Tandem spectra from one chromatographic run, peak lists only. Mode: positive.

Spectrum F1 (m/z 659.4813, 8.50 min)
"M/Z","height"
"133.0865","0.46"
"297.2537","0.37"
"377.2230","0.38"
"421.3944","0.37"
"650.9651","0.51"
"651.4564","0.42"
"656.5405","0.40"
"657.4536","0.38"
"657.4998","0.43"
"659.4829","1.00"

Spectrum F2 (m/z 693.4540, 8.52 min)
"M/Z","height"
"153.0971","0.06"
"184.0746","0.10"
"208.9234","0.08"
"227.1230","0.10"
"231.1615","0.06"
"505.3500","0.18"
"691.4454","0.24"
"691.4622","0.16"
"691.4743","0.09"
"693.4547","1.00"

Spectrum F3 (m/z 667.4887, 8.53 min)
"M/Z","height"
"161.0973","0.30"
"211.0933","0.46"
"277.1839","0.27"
"476.3640","0.27"
"664.4404","0.35"
"665.4478","0.43"
"665.4559","0.36"
"665.4816","0.35"
"665.4907","0.43"
"667.4910","1.00"

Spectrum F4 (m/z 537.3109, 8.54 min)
"M/Z","height"
"147.1446","0.08"
"151.0111","0.09"
"192.1338","0.08"
"241.1323","0.09"
"350.3005","0.07"
"424.3191","0.08"
"489.8130","0.07"
"502.3476","0.09"
"535.3948","0.23"
"537.3090","1.00"

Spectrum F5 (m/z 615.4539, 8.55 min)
"M/Z","height"
"89.0591","0.41"
"95.0862","0.40"
"102.0623","0.46"
"133.0848","0.81"
"177.1131","0.72"
"289.1764","0.61"
"336.2534","0.61"
"597.5337","0.41"
"609.4153","1.00"
"615.4454","0.58"

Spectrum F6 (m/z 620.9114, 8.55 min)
"M/Z","height"
"89.0629","1.00"
"99.0463","0.56"
"203.0959","0.53"
"503.3239","0.65"
"609.4103","0.82"
"609.9174","0.70"
"617.9228","0.61"
"618.4287","0.80"
"618.9327","0.83"
"620.9082","0.87"

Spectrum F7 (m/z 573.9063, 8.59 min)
"M/Z","height"
"133.0844","0.58"
"177.1134","0.41"
"439.2577","0.45"
"562.9067","0.72"
"565.3878","1.00"
"565.8865","0.49"
"566.3860","0.71"
"571.4351","0.48"
"571.9428","0.47"
"573.9028","0.77"

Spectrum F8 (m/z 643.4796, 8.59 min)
"M/Z","height"
"189.1110","0.60"
"295.1906","0.59"
"313.2712","0.60"
"369.2329","0.76"
"387.2351","0.87"
"388.2432","0.45"
"455.3713","0.56"
"456.3766","0.44"
"483.3688","0.82"
"625.4670","1.00"

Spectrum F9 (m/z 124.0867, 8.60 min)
"M/Z","height"
"123.0909","0.13"
"123.9691","0.14"
"124.0883","1.00"
"124.2859","0.03"

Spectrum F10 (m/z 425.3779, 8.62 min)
"M/Z","height"
"95.0862","1.00"
"99.0799","0.48"
"135.1252","0.47"
"165.1266","0.47"
"204.9587","0.55"
"217.2005","0.86"
"243.0593","0.46"
"327.2666","0.47"
"407.3654","0.53"
"423.3552","0.69"

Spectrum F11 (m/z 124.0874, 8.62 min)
"M/Z","height"
"89.0742","0.03"
"124.0876","1.00"

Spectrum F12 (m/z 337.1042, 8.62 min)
"M/Z","height"
"134.0998","0.29"
"155.1432","0.37"
"176.9993","0.28"
"189.0026","0.31"
"206.1072","0.30"
"212.0805","0.28"
"299.1628","0.35"
"319.2426","0.33"
"332.4041","0.28"
"337.1035","1.00"

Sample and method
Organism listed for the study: Homo sapiens
MS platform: maXis
Preparation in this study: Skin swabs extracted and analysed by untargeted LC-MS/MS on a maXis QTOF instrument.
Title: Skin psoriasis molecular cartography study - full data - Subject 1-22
